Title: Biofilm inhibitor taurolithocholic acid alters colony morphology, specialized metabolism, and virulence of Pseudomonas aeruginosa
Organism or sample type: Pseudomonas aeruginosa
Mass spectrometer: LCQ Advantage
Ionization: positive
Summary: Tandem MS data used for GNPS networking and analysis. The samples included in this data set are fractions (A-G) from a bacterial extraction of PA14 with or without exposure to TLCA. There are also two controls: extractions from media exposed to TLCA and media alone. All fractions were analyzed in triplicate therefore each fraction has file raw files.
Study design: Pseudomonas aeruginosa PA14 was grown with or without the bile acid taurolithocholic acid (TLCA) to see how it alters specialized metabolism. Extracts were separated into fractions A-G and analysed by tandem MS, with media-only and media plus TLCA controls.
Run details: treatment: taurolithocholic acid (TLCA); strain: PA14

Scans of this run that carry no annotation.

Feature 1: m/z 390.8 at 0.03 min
- STRONG [above 20% of base peak]: 149.0 166.7 278.8
- WEAK [below 20%]: 260.6 277.5

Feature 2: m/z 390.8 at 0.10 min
- STRONG [above 20% of base peak]: 149.0 166.7 278.7

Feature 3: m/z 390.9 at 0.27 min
- STRONG [above 20% of base peak]: 148.9 166.7 278.7
- WEAK [below 20%]: 112.6 150.2 246.9

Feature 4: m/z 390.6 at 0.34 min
- STRONG [above 20% of base peak]: 149.2 166.5 278.8
- WEAK [below 20%]: 148.4 259.7 260.6

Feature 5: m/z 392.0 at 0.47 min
- STRONG [above 20% of base peak]: 149.1 166.7 167.7 260.5 278.8
- WEAK [below 20%]: 112.3 150.1 259.7

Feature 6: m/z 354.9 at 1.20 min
- STRONG [above 20% of base peak]: 268.5 284.5
- WEAK [below 20%]: 266.9

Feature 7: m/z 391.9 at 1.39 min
- STRONG [above 20% of base peak]: 149.0 166.6 278.8
- WEAK [below 20%]: 260.5 279.7

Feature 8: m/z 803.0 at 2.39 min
- STRONG [above 20% of base peak]: 412.9 628.9 650.4 690.1 721.8 756.5 769.2

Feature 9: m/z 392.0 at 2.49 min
- STRONG [above 20% of base peak]: 149.0 166.8 278.8
- WEAK [below 20%]: 112.6 150.0 166.0 260.6

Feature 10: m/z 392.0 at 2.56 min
- STRONG [above 20% of base peak]: 149.0 166.7 260.5 278.8
- WEAK [below 20%]: 112.6 278.1

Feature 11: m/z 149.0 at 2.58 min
- STRONG [above 20% of base peak]: 116.6 129.8 134.4
- WEAK [below 20%]: 73.0 102.0 119.4 121.0

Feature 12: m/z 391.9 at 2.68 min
- STRONG [above 20% of base peak]: 149.0 166.8 278.8
- WEAK [below 20%]: 112.7 260.5

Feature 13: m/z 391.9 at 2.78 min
- STRONG [above 20% of base peak]: 149.0 166.8 278.7
- WEAK [below 20%]: 260.4

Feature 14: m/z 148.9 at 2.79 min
- STRONG [above 20% of base peak]: 116.6 134.5
- WEAK [below 20%]: 72.6 129.7 130.7 138.6

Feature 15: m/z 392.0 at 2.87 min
- STRONG [above 20% of base peak]: 149.0 166.7 260.5 278.7

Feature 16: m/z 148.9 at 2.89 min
- STRONG [above 20% of base peak]: 116.7 129.8 134.5
- WEAK [below 20%]: 72.9 102.0 115.9 120.8 130.9 136.8 148.6

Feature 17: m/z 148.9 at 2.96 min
- STRONG [above 20% of base peak]: 116.7 131.0 133.8 134.6
- WEAK [below 20%]: 78.8 101.7 129.8 148.6

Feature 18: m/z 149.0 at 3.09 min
- STRONG [above 20% of base peak]: 116.6 134.6
- WEAK [below 20%]: 92.8 102.8 120.8 129.8 135.6

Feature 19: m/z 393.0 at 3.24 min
- STRONG [above 20% of base peak]: 149.0 150.0 166.7 167.8 278.7 279.8
- WEAK [below 20%]: 126.9 151.0 260.1 260.9 261.6 280.7 289.0

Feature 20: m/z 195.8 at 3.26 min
- STRONG [above 20% of base peak]: 163.7 181.5
- WEAK [below 20%]: 176.6 180.8 184.7

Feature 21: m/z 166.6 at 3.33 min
- STRONG [above 20% of base peak]: 108.8 133.9 148.8 152.6
- WEAK [below 20%]: 104.9 120.0 121.2 133.3 134.6 149.5 151.8

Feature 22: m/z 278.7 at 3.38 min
- STRONG [above 20% of base peak]: 149.0 166.7 204.3
- WEAK [below 20%]: 205.3 222.9 238.0 251.0 261.0 263.6

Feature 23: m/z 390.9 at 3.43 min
- STRONG [above 20% of base peak]: 149.0 166.8 278.7
- WEAK [below 20%]: 259.8 260.5

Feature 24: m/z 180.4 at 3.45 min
- STRONG [above 20% of base peak]: 150.9 162.8
- WEAK [below 20%]: 105.8 122.7 126.8 147.8 149.5 152.6 161.8 165.7

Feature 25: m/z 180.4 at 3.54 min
- STRONG [above 20% of base peak]: 162.8
- WEAK [below 20%]: 105.1 117.8 122.9 124.9 147.8 148.6 149.3 161.8 165.5

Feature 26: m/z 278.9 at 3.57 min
- STRONG [above 20% of base peak]: 148.9 166.5 204.7 236.4
- WEAK [below 20%]: 199.8 204.0 216.7 222.7 260.9 264.0 268.2

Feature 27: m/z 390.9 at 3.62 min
- STRONG [above 20% of base peak]: 149.0 166.8 278.7
- WEAK [below 20%]: 260.4

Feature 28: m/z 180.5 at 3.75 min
- STRONG [above 20% of base peak]: 162.7 165.4
- WEAK [below 20%]: 106.0 122.9 139.0 147.6 149.4

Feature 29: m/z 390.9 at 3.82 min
- STRONG [above 20% of base peak]: 149.0 166.8 278.7
- WEAK [below 20%]: 259.4 260.5

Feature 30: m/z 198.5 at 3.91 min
- STRONG [above 20% of base peak]: 150.9 165.3 165.9 170.6 180.8
- WEAK [below 20%]: 56.8 82.6 109.4 126.5 134.9 142.9 162.8 166.6 169.6 183.4 184.9
